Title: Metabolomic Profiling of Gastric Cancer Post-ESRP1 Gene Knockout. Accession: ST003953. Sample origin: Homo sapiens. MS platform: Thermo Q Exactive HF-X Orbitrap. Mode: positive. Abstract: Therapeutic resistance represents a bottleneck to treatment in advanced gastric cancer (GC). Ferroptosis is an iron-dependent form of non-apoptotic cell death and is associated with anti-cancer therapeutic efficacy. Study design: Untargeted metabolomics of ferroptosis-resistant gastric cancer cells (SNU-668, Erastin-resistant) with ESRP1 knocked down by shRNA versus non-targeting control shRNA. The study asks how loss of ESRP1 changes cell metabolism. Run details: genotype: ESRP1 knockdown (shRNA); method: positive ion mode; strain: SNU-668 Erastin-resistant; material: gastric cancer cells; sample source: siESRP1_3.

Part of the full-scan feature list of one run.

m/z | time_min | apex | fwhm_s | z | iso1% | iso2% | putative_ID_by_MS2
112.8959 | 7.45 | 3.0e7 | 8 | - | - | - |
96.9221 | 7.45 | 2.5e7 | 3 | - | - | - |
282.2786 | 7.48 | 6.1e8 | 5 | 1 | 20 | 2 | C18H36NO+
280.2630 | 7.48 | 1.2e8 | 5 | 1 | 19 | 4 |
310.3097 | 7.48 | 3.9e7 | 6 | 1 | 24 | - |
263.2364 | 7.48 | 2.0e7 | 5 | 1 | 18 | - |
284.2943 | 7.48 | 1.7e7 | 5 | 1 | 19 | - |
114.0915 | 7.48 | 1.6e7 | 4 | 1 | 6 | - |
256.2630 | 7.49 | 6.8e7 | 5 | 1 | 17 | - |
265.2520 | 7.49 | 2.0e7 | 5 | 1 | 22 | - | C18H33O+
82.0656 | 7.49 | 1.6e7 | 4 | - | - | - |
84.0812 | 7.50 | 3.9e8 | 8 | 1 | 6 | - |
94.0454 | 7.50 | 1.0e8 | 1 | - | - | - |
121.1224 | 7.50 | 3.3e7 | 7 | - | - | - |
102.0917 | 7.50 | 2.3e7 | 4 | - | - | - |
141.0064 | 7.53 | 1.5e8 | 2 | - | - | - |
82.5376 | 7.54 | 2.5e8 | 3 | - | - | - |
228.0825 | 7.54 | 2.3e7 | 6 | 1 | 12 | 13 |
209.0517 | 7.54 | 1.5e7 | 5 | - | - | - |
94.0455 | 7.55 | 5.8e8 | 3 | 1 | 1 | - |
95.0447 | 7.55 | 7.9e7 | 2 | - | - | - |
168.0253 | 7.55 | 6.1e7 | 5 | 1 | 12 | 17 |
202.0641 | 7.55 | 2.4e7 | 6 | 1 | 7 | 29 |
419.9654 | 7.55 | 2.0e7 | 4 | - | - | - |
291.0074 | 7.55 | 1.5e7 | 6 | - | - | - |
74.0327 | 7.55 | 1.4e7 | 3 | - | - | - |
182.0328 | 7.56 | 1.3e8 | 5 | 1 | 2 | 49 |
244.9576 | 7.56 | 9.6e7 | 5 | 1 | 24 | 99 |
381.2509 | 7.56 | 5.5e7 | 4 | 1 | 28 | 45 |
159.0169 | 7.56 | 3.7e7 | 5 | 1 | 11 | 47 |
187.0562 | 7.56 | 3.5e7 | 5 | 1 | 11 | 14 |
400.2818 | 7.56 | 3.4e7 | 4 | 1 | 33 | 47 |
338.2087 | 7.56 | 2.2e7 | 4 | 1 | 31 | 48 |
99.9802 | 7.56 | 2.1e7 | 6 | 1 | 15 | 42 |
340.2243 | 7.56 | 1.8e7 | 4 | 1 | 23 | 48 |
296.9831 | 7.56 | 1.6e7 | 4 | 1 | 26 | 52 |
253.9597 | 7.56 | 1.5e7 | 4 | 1 | 30 | - |
400.9345 | 7.56 | 1.4e7 | 4 | 1 | 41 | 75 |
201.0638 | 7.57 | 2.4e8 | 5 | - | - | - |
141.0063 | 7.57 | 2.3e8 | 4 | 1 | 4 | 46 |
160.0373 | 7.57 | 1.4e8 | 6 | 1 | 3 | 44 |
73.5323 | 7.57 | 1.3e8 | 3 | - | - | - |
203.0609 | 7.57 | 1.1e8 | 5 | 1 | 5 | 11 |
220.0946 | 7.57 | 1.1e8 | 5 | 1 | 12 | 46 |
285.0165 | 7.57 | 4.6e7 | 5 | 1 | 28 | 35 |
142.0072 | 7.57 | 2.8e7 | 5 | - | - | - |
248.9519 | 7.57 | 2.7e7 | 4 | 1 | 18 | 18 |
255.9568 | 7.57 | 2.2e7 | 4 | 1 | 21 | 47 |
316.0141 | 7.57 | 1.7e7 | 4 | 1 | 31 | 42 |
161.0377 | 7.57 | 1.7e7 | 5 | - | - | - |
421.9624 | 7.57 | 1.5e7 | 4 | 1 | 40 | 38 |
179.0681 | 7.57 | 1.5e7 | 5 | - | - | - |
263.9885 | 7.57 | 1.5e8 | 5 | 1 | 28 | 94 |
283.0193 | 7.57 | 5.2e7 | 5 | - | - | - |
267.9828 | 7.57 | 4.3e7 | 5 | 1 | 19 | 14 |
178.0478 | 7.57 | 3.7e7 | 5 | 1 | 12 | 47 |
284.0204 | 7.57 | 1.7e7 | 4 | - | - | - |
151.0351 | 7.58 | 7.5e8 | 5 | - | - | - |
183.0333 | 7.58 | 1.5e7 | 5 | - | - | - |
117.9906 | 7.58 | 1.5e7 | 5 | - | - | - |
193.6542 | 7.59 | 4.0e7 | 12 | 2 | 29 | - |
82.5376 | 7.60 | 6.6e8 | 2 | 1 | 1 | - |
293.0480 | 7.60 | 5.3e7 | 5 | 1 | 30 | 59 |
274.0171 | 7.61 | 1.7e8 | 4 | 1 | 29 | 57 |
254.9863 | 7.61 | 1.2e8 | 6 | 1 | 28 | 57 |
94.5471 | 7.61 | 7.6e7 | 10 | - | - | - |
164.0667 | 7.61 | 4.0e7 | 11 | - | - | - |
144.0687 | 7.61 | 3.8e7 | 8 | - | - | - |
74.0327 | 7.61 | 3.7e7 | 8 | - | - | - |
143.0719 | 7.61 | 3.1e7 | 8 | - | - | - |
184.1180 | 7.61 | 1.6e7 | 6 | - | - | - |
278.0116 | 7.61 | 1.5e7 | 5 | 1 | 19 | - |
198.0847 | 7.61 | 1.4e7 | 9 | - | - | - |
110.0089 | 7.61 | 2.0e8 | 4 | 1 | 4 | 14 |
103.5608 | 7.61 | 1.5e8 | 10 | 1 | 2 | - |
152.0359 | 7.61 | 1.3e8 | 8 | 1 | 10 | 8 |
83.5363 | 7.61 | 1.2e8 | 8 | - | - | - |
83.0379 | 7.61 | 9.6e7 | 9 | - | - | - |
128.0192 | 7.61 | 7.8e7 | 5 | - | - | - |
140.0555 | 7.61 | 7.6e7 | 8 | 1 | 5 | 15 |
138.0273 | 7.61 | 6.0e7 | 8 | 1 | 4 | 16 |
124.0411 | 7.61 | 4.8e7 | 3 | - | - | - |
129.0396 | 7.61 | 3.3e7 | 9 | 1 | 8 | - |
111.0097 | 7.61 | 2.9e7 | 6 | - | - | - |
100.0246 | 7.61 | 2.4e7 | 11 | - | - | - |
350.2531 | 7.61 | 1.6e7 | 12 | 1 | 39 | - |
73.5323 | 7.62 | 2.8e8 | 7 | - | - | - |
95.0442 | 7.62 | 1.9e8 | 9 | - | - | - |
189.0969 | 7.62 | 1.2e8 | 7 | 1 | 12 | 17 |
74.5311 | 7.62 | 4.2e7 | 9 | - | - | - |
74.0336 | 7.62 | 3.6e7 | 3 | - | - | - |
103.0506 | 7.62 | 2.4e7 | 6 | - | - | - |
104.5596 | 7.62 | 2.2e7 | 10 | - | - | - |
225.9861 | 7.62 | 1.9e7 | 4 | - | - | - |
94.0454 | 7.63 | 1.3e9 | 5 | - | - | - |
151.0351 | 7.63 | 1.2e9 | 4 | 1 | 3 | 15 |
170.0660 | 7.63 | 9.6e8 | 7 | 1 | 2 | 14 |
82.5375 | 7.63 | 7.6e8 | 4 | 1 | 1 | - |
284.0460 | 7.63 | 4.4e8 | 4 | 1 | 29 | 27 |
123.0404 | 7.63 | 3.6e8 | 9 | 1 | 4 | 15 |
265.0151 | 7.63 | 2.9e8 | 4 | 1 | 27 | 26 |
142.0712 | 7.63 | 2.6e8 | 8 | 1 | 4 | 1 |
94.5458 | 7.63 | 1.5e8 | 9 | - | - | - |
303.0769 | 7.63 | 1.5e8 | 4 | 1 | 30 | 26 |
183.0977 | 7.63 | 1.1e8 | 9 | 1 | 5 | 15 |
171.0662 | 7.63 | 9.4e7 | 8 | 1 | 14 | 11 |
82.0142 | 7.63 | 8.5e7 | 6 | 1 | 14 | 15 |
223.9886 | 7.63 | 7.6e7 | 4 | - | - | - |
230.1234 | 7.63 | 4.8e7 | 10 | 1 | 13 | 16 |
83.0392 | 7.63 | 4.7e7 | 7 | - | - | - |
124.0412 | 7.63 | 4.5e7 | 7 | 1 | 7 | - |
188.0765 | 7.63 | 4.1e7 | 7 | 1 | 14 | 16 |
169.0456 | 7.63 | 3.7e7 | 9 | 1 | 17 | 18 |
157.0582 | 7.63 | 3.7e7 | 7 | 1 | 12 | 15 |
243.0195 | 7.63 | 3.1e7 | 4 | - | - | - |
91.5428 | 7.63 | 3.1e7 | 8 | - | - | - |
160.0817 | 7.63 | 3.0e7 | 7 | 1 | 14 | 18 |
161.1020 | 7.63 | 2.6e7 | 6 | 1 | 15 | 14 |
165.0871 | 7.63 | 2.6e7 | 6 | 1 | 11 | 16 |
159.0864 | 7.63 | 2.4e7 | 7 | 1 | 12 | 17 |
224.9892 | 7.63 | 2.1e7 | 4 | - | - | - |
139.5272 | 7.63 | 1.9e7 | 6 | - | - | - |
104.0609 | 7.63 | 1.8e7 | 6 | - | - | - |
95.5459 | 7.63 | 1.7e7 | 9 | - | - | - |
309.9737 | 7.63 | 1.4e7 | 3 | - | - | - |
211.0924 | 7.64 | 8.8e7 | 8 | 1 | 10 | 16 |
241.9991 | 7.64 | 7.9e7 | 5 | 1 | 23 | 27 |
202.1285 | 7.64 | 6.4e7 | 8 | 1 | 7 | - |
261.0301 | 7.64 | 3.7e7 | 5 | 1 | 26 | 27 |
192.0615 | 7.64 | 2.5e7 | 7 | 1 | 17 | 17 |
141.0508 | 7.64 | 2.1e7 | 10 | - | - | - |
200.1129 | 7.64 | 1.8e7 | 9 | - | - | - |
168.0504 | 7.64 | 1.5e7 | 7 | - | - | - |
103.0507 | 7.64 | 2.4e7 | 5 | - | - | - |
128.0193 | 7.65 | 7.8e7 | 12 | 1 | 14 | - |
111.0204 | 7.67 | 2.0e7 | 5 | - | - | - |
94.0455 | 7.67 | 9.0e8 | 2 | - | - | - |
102.0342 | 7.69 | 1.6e7 | 8 | - | - | - |
82.5375 | 7.70 | 6.3e8 | 6 | - | - | - |
84.0812 | 7.70 | 2.2e8 | 3 | - | - | - |
125.9862 | 7.70 | 1.5e7 | 7 | - | - | - |
167.0126 | 7.71 | 1.7e7 | 9 | - | - | - |
94.0454 | 7.74 | 5.1e8 | 6 | 1 | 0 | - |
124.0413 | 7.77 | 1.5e7 | 7 | - | - | - |
82.5375 | 7.77 | 2.5e8 | 4 | - | - | - |
73.5323 | 7.77 | 9.0e7 | 5 | - | - | - |
84.0812 | 7.78 | 2.7e8 | 6 | - | - | - |
94.5471 | 7.81 | 2.1e7 | 7 | - | - | - |
94.0455 | 7.81 | 3.3e8 | 7 | - | - | - |
128.0193 | 7.84 | 5.3e7 | 7 | - | - | - |
82.5376 | 7.88 | 1.9e8 | 6 | - | - | - |
73.5323 | 7.88 | 5.1e7 | 2 | - | - | - |
82.0656 | 7.90 | 1.6e7 | 16 | - | - | - |
84.0812 | 7.91 | 2.6e8 | 5 | - | - | - |
128.0193 | 7.92 | 4.4e7 | 3 | - | - | - |
121.1224 | 7.92 | 2.8e7 | 14 | - | - | - |
84.0812 | 7.95 | 2.4e8 | 1 | - | - | - |
